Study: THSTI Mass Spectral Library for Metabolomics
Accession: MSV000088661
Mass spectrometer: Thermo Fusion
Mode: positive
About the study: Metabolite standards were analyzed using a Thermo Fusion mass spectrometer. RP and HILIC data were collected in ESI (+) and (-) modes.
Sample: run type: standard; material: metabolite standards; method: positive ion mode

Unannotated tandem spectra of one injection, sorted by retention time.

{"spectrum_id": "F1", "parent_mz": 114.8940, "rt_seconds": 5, "peakList": [[69.070, 0.36], [72.081, 1.00], [79.054, 0.56], [96.080, 0.61], [114.893, 0.25]]}

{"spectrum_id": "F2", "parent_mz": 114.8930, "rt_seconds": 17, "peakList": [[69.070, 0.36], [72.081, 1.00], [79.054, 0.95], [91.057, 0.42], [96.081, 0.78], [97.065, 0.34]]}

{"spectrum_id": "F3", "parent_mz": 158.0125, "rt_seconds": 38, "peakList": [[103.054, 0.13], [130.065, 1.00], [150.025, 0.06]]}

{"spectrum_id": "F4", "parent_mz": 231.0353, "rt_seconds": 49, "peakList": [[73.924, 0.05], [104.992, 0.48], [112.895, 0.16], [114.893, 0.11], [131.927, 0.04], [171.014, 1.00], [174.976, 0.05]]}

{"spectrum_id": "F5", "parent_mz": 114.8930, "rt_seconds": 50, "peakList": [[72.081, 1.00], [79.054, 0.53], [96.081, 0.33], [112.926, 0.15], [114.893, 0.22]]}

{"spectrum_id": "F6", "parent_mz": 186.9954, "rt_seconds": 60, "peakList": [[63.902, 0.05], [102.057, 0.06], [104.992, 1.00], [112.895, 0.06], [138.969, 0.06], [164.138, 0.06]]}

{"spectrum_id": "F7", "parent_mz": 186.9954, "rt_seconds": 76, "peakList": [[71.032, 0.06], [81.028, 0.06], [88.021, 0.07], [104.992, 1.00], [112.895, 0.12], [139.182, 0.06], [161.115, 0.06]]}

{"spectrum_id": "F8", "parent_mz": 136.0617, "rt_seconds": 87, "peakList": [[119.035, 0.23], [136.061, 1.00]]}

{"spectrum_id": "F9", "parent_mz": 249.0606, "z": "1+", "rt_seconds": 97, "peakList": [[71.965, 0.05], [115.129, 0.04], [158.936, 0.05], [212.046, 0.05], [249.060, 1.00]]}

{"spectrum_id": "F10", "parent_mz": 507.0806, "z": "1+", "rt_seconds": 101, "peakList": [[81.916, 0.05], [81.962, 0.05], [105.952, 0.05], [112.896, 0.07], [132.921, 0.06], [165.907, 0.06], [212.077, 0.05], [265.034, 0.65], [281.008, 1.00]]}

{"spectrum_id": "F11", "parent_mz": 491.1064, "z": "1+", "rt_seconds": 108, "peakList": [[149.885, 0.05], [157.983, 0.04], [233.234, 0.04], [249.060, 0.19], [265.034, 1.00], [281.008, 0.06], [304.121, 0.04]]}

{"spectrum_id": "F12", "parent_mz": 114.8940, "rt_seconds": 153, "peakList": [[69.070, 0.49], [72.081, 0.80], [79.054, 1.00], [80.058, 0.27], [96.081, 0.62], [108.847, 0.27]]}

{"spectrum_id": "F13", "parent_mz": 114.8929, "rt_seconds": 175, "peakList": [[69.070, 0.32], [72.081, 0.71], [79.054, 1.00], [96.081, 0.51]]}

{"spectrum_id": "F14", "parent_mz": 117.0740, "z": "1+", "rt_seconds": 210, "peakList": [[70.065, 0.30], [71.068, 1.00], [72.044, 0.03], [72.081, 0.21], [117.074, 0.23]]}

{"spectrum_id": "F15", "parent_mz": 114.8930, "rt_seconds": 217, "peakList": [[69.070, 0.26], [72.081, 0.69], [79.054, 0.99], [96.081, 1.00]]}

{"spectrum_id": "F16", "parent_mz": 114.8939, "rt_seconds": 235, "peakList": [[51.958, 0.28], [69.070, 0.78], [72.081, 0.84], [78.014, 0.26], [79.054, 1.00], [91.057, 0.31], [96.081, 0.89], [112.075, 0.30]]}

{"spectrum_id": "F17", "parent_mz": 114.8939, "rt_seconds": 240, "peakList": [[72.081, 0.91], [79.054, 1.00], [85.994, 0.32], [96.080, 0.76]]}

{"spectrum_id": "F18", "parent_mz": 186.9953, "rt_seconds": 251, "peakList": [[71.006, 0.06], [72.008, 0.06], [104.992, 1.00], [124.846, 0.06], [145.131, 0.06], [166.891, 0.05]]}

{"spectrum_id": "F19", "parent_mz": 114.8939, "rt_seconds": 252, "peakList": [[56.055, 0.29], [67.931, 0.27], [69.070, 0.45], [72.081, 0.67], [79.054, 1.00], [96.080, 0.63], [104.930, 0.26], [114.893, 0.48]]}

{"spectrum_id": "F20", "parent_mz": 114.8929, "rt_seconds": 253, "peakList": [[69.070, 0.47], [72.081, 0.51], [79.054, 1.00], [96.081, 0.69], [97.064, 0.31]]}

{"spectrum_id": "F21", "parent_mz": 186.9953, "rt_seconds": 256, "peakList": [[72.001, 0.06], [104.992, 1.00], [112.896, 0.08]]}

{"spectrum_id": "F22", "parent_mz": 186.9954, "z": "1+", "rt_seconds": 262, "peakList": [[56.022, 0.06], [81.037, 0.06], [104.992, 1.00], [147.142, 0.07]]}

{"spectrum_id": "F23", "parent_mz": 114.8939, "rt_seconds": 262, "peakList": [[52.022, 0.26], [69.070, 0.31], [70.996, 0.32], [72.081, 0.50], [79.054, 1.00], [96.081, 0.69]]}

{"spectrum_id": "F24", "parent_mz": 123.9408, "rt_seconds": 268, "peakList": [[64.928, 0.17], [80.049, 1.00], [83.060, 0.48], [96.044, 0.24]]}

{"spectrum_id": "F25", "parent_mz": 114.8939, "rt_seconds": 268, "peakList": [[64.016, 0.29], [69.070, 0.52], [72.081, 0.87], [79.054, 1.00], [91.057, 0.39], [96.081, 0.66], [97.065, 0.43]]}

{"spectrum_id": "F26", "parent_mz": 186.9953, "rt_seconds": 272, "peakList": [[54.938, 0.06], [73.078, 0.05], [75.936, 0.05], [88.022, 0.06], [104.992, 1.00], [126.955, 0.05], [179.218, 0.05]]}

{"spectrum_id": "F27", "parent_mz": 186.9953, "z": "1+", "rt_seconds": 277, "peakList": [[104.992, 1.00], [109.895, 0.05], [112.896, 0.05]]}

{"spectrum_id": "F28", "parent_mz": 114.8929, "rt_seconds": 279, "peakList": [[69.070, 0.37], [72.081, 0.70], [74.060, 0.30], [79.054, 1.00], [96.081, 0.75]]}

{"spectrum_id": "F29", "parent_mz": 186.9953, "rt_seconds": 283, "peakList": [[79.092, 0.05], [104.992, 1.00], [112.895, 0.07], [130.159, 0.05]]}

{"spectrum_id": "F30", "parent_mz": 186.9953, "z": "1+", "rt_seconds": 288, "peakList": [[90.063, 0.05], [104.992, 1.00], [112.895, 0.05]]}
